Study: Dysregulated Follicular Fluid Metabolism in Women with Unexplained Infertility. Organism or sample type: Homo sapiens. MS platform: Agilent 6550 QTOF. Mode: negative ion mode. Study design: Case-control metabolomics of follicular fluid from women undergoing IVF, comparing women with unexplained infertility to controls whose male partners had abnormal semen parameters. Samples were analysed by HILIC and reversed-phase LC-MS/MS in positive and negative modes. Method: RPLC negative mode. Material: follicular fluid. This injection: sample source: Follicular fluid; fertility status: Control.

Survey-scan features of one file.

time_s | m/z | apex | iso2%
1161 | 204.951 | 5.9e2 | -
1161 | 202.913 | 4.1e2 | -
1162 | 218.925 | 6.9e2 | -
1162 | 179.837 | 5.4e2 | -
1162 | 152.876 | 5.3e2 | -
1162 | 216.918 | 4.6e2 | -
1162 | 176.831 | 4.6e2 | -
1162 | 204.816 | 4.0e2 | -
1162 | 261.806 | 2.9e2 | -
1163 | 159.845 | 4.8e2 | -
1164 | 232.925 | 6.8e2 | -
1164 | 178.972 | 6.3e2 | -
1164 | 210.943 | 5.5e2 | -
1164 | 187.868 | 4.3e2 | -
1164 | 214.922 | 3.8e2 | -
1164 | 254.761 | 3.4e2 | -
1165 | 202.955 | 8.2e2 | -
1165 | 176.913 | 8.2e2 | -
1165 | 131.886 | 7.2e2 | -
1165 | 140.950 | 5.4e2 | -
1166 | 200.915 | 8.5e2 | -
1166 | 198.949 | 8.0e2 | -
1166 | 260.780 | 7.8e2 | -
1166 | 222.838 | 5.2e2 | -
1166 | 258.995 | 3.8e2 | -
1166 | 310.905 | 3.2e2 | -
1168 | 141.865 | 9.1e2 | -
1169 | 212.889 | 5.4e2 | -
1169 | 315.825 | 4.8e2 | -
1169 | 229.870 | 4.5e2 | -
1169 | 228.954 | 4.4e2 | -
1169 | 415.640 | 3.6e2 | -
1169 | 348.882 | 3.5e2 | -
1169 | 136.860 | 2.8e2 | -
1171 | 208.929 | 6.3e2 | -
1171 | 196.940 | 3.4e2 | -
1172 | 141.884 | 1.6e3 | -
1172 | 172.836 | 1.4e3 | -
1172 | 143.879 | 9.2e2 | -
1172 | 268.792 | 6.4e2 | -
1172 | 266.795 | 6.4e2 | -
1172 | 256.815 | 5.3e2 | -
1172 | 250.894 | 4.5e2 | -
1172 | 181.833 | 4.0e2 | -
1173 | 142.942 | 8.4e2 | -
1173 | 112.981 | 7.2e2 | -
1173 | 222.918 | 6.8e2 | -
1173 | 406.894 | 6.4e2 | -
1173 | 281.244 | 4.2e2 | -
1174 | 203.792 | 1.4e3 | -
1174 | 158.946 | 8.9e2 | -
1174 | 125.868 | 8.0e2 | -
1174 | 140.912 | 7.1e2 | -
1174 | 266.773 | 5.2e2 | -
1174 | 130.921 | 4.1e2 | -
1175 | 142.945 | 1.0e3 | -
1175 | 222.842 | 7.0e2 | -
1175 | 120.934 | 4.1e2 | -
1176 | 118.924 | 3.9e2 | -
1176 | 252.892 | 3.6e2 | -
1176 | 190.849 | 3.4e2 | -
1177 | 172.952 | 9.4e2 | -
1177 | 168.944 | 9.2e2 | -
1177 | 218.983 | 5.8e2 | -
1177 | 236.893 | 4.7e2 | -
1177 | 129.886 | 4.4e2 | -
1177 | 210.839 | 4.3e2 | -
1177 | 121.026 | 3.7e2 | -
1177 | 181.889 | 3.5e2 | -
1178 | 103.916 | 5.7e2 | -
1178 | 332.915 | 3.5e2 | -
1178 | 140.950 | 3.1e2 | -
1180 | 209.828 | 5.8e2 | -
1180 | 185.872 | 5.6e2 | -
1180 | 332.909 | 4.3e2 | -
1180 | 258.758 | 4.2e2 | -
1181 | 180.984 | 8.7e2 | -
1181 | 208.929 | 7.2e2 | -
1181 | 143.863 | 6.5e2 | -
1181 | 232.924 | 6.3e2 | -
1181 | 134.914 | 4.3e2 | -
1181 | 210.940 | 4.3e2 | -
1181 | 288.870 | 3.1e2 | -
1182 | 242.982 | 5.5e2 | -
1182 | 117.920 | 5.5e2 | -
1182 | 415.636 | 3.6e2 | -
1182 | 181.833 | 3.5e2 | -
1183 | 141.866 | 1.0e3 | -
1183 | 138.916 | 7.7e2 | -
1183 | 194.923 | 7.6e2 | -
1183 | 144.942 | 6.6e2 | -
1184 | 159.854 | 7.2e2 | -
1184 | 114.928 | 6.1e2 | -
1184 | 256.816 | 4.3e2 | -
1185 | 154.943 | 1.1e3 | -
1185 | 222.838 | 5.8e2 | -
1185 | 356.914 | 3.2e2 | -
1186 | 180.969 | 1.0e3 | -
1186 | 254.932 | 9.5e2 | -
1186 | 143.882 | 7.7e2 | -
1186 | 112.902 | 4.3e2 | -
1187 | 202.798 | 7.0e2 | -
1188 | 166.918 | 8.8e2 | -
1188 | 140.914 | 5.3e2 | -
1188 | 331.913 | 5.0e2 | -
1188 | 125.865 | 4.6e2 | -
1188 | 165.833 | 4.6e2 | -
1188 | 253.821 | 3.3e2 | -
1188 | 208.840 | 3.1e2 | -
1189 | 181.892 | 3.2e2 | -
1190 | 202.956 | 6.4e2 | -
1190 | 229.866 | 5.5e2 | -
1190 | 228.955 | 4.7e2 | -
1190 | 170.881 | 4.6e2 | -
1192 | 262.778 | 7.8e2 | -
1192 | 218.922 | 6.8e2 | -
1192 | 198.946 | 6.5e2 | -
1192 | 246.921 | 5.6e2 | -
1193 | 220.837 | 8.7e2 | -
1193 | 250.896 | 3.7e2 | -
1194 | 158.918 | 5.3e2 | -
1194 | 296.905 | 4.5e2 | -
1194 | 238.889 | 3.4e2 | -
1195 | 125.868 | 5.8e2 | -
1196 | 143.884 | 9.6e2 | -
1196 | 177.836 | 6.1e2 | -
1196 | 143.861 | 5.9e2 | -
1196 | 110.903 | 5.7e2 | -
1197 | 161.839 | 1.6e3 | -
1197 | 185.871 | 5.6e2 | -
1197 | 124.888 | 3.6e2 | -
1198 | 174.951 | 1.2e3 | -
1198 | 143.879 | 8.5e2 | -
1198 | 264.776 | 6.5e2 | -
1198 | 315.827 | 5.4e2 | -
1198 | 130.989 | 5.0e2 | -
1198 | 135.892 | 4.9e2 | -
1198 | 126.900 | 3.6e2 | -
1198 | 332.907 | 2.7e2 | -
1199 | 208.897 | 7.2e2 | -
1199 | 222.920 | 5.8e2 | -
1199 | 171.013 | 4.5e2 | -
1199 | 415.640 | 3.8e2 | -
1199 | 204.820 | 3.7e2 | -
1200 | 204.984 | 5.8e2 | -
1201 | 279.850 | 5.9e2 | -
1201 | 268.906 | 4.7e2 | -
1203 | 177.841 | 5.9e2 | -
1203 | 130.921 | 4.4e2 | -
1203 | 288.868 | 4.1e2 | -
1203 | 140.949 | 3.4e2 | -
1204 | 232.931 | 6.1e2 | -
1204 | 252.938 | 5.7e2 | -
1204 | 258.916 | 3.7e2 | -
1205 | 162.014 | 6.4e2 | -
1205 | 168.942 | 6.2e2 | -
1205 | 346.880 | 5.2e2 | -
1205 | 187.867 | 4.0e2 | -
1206 | 116.990 | 5.1e2 | -
1206 | 332.911 | 3.9e2 | -
1207 | 138.913 | 7.4e2 | -
1207 | 212.851 | 3.7e2 | -
1208 | 296.903 | 6.2e2 | -
1208 | 210.942 | 4.4e2 | -
1208 | 168.915 | 3.0e2 | -
1209 | 163.834 | 1.1e3 | -
1209 | 152.878 | 6.5e2 | -
1209 | 129.889 | 6.4e2 | -
1209 | 140.952 | 3.5e2 | -
1210 | 125.869 | 7.4e2 | -
1210 | 230.981 | 5.7e2 | -
1210 | 256.948 | 4.6e2 | -
1210 | 179.830 | 3.9e2 | -
1211 | 217.844 | 7.7e2 | -
1212 | 272.900 | 4.8e2 | -
1212 | 258.760 | 3.0e2 | -
1213 | 192.984 | 8.1e2 | -
1213 | 222.840 | 6.2e2 | -
1213 | 331.914 | 4.1e2 | -
1215 | 232.922 | 8.1e2 | -
1215 | 170.984 | 6.6e2 | -
1215 | 154.988 | 4.6e2 | -
1216 | 158.947 | 7.8e2 | -
1216 | 244.979 | 2.9e2 | -
1217 | 258.917 | 4.3e2 | -
1217 | 266.797 | 3.6e2 | -
1218 | 143.883 | 8.0e2 | -
1218 | 242.981 | 6.3e2 | -
1218 | 315.824 | 5.2e2 | -
1220 | 262.777 | 9.0e2 | -
1220 | 283.224 | 5.5e2 | -
1220 | 204.984 | 5.3e2 | -
1220 | 165.833 | 4.7e2 | -
1220 | 264.982 | 4.1e2 | -
1220 | 187.869 | 3.6e2 | -
1220 | 198.917 | 3.6e2 | -
1221 | 129.889 | 6.2e2 | -
1221 | 202.797 | 6.0e2 | -
1221 | 214.918 | 3.8e2 | -
1222 | 160.912 | 7.7e2 | -
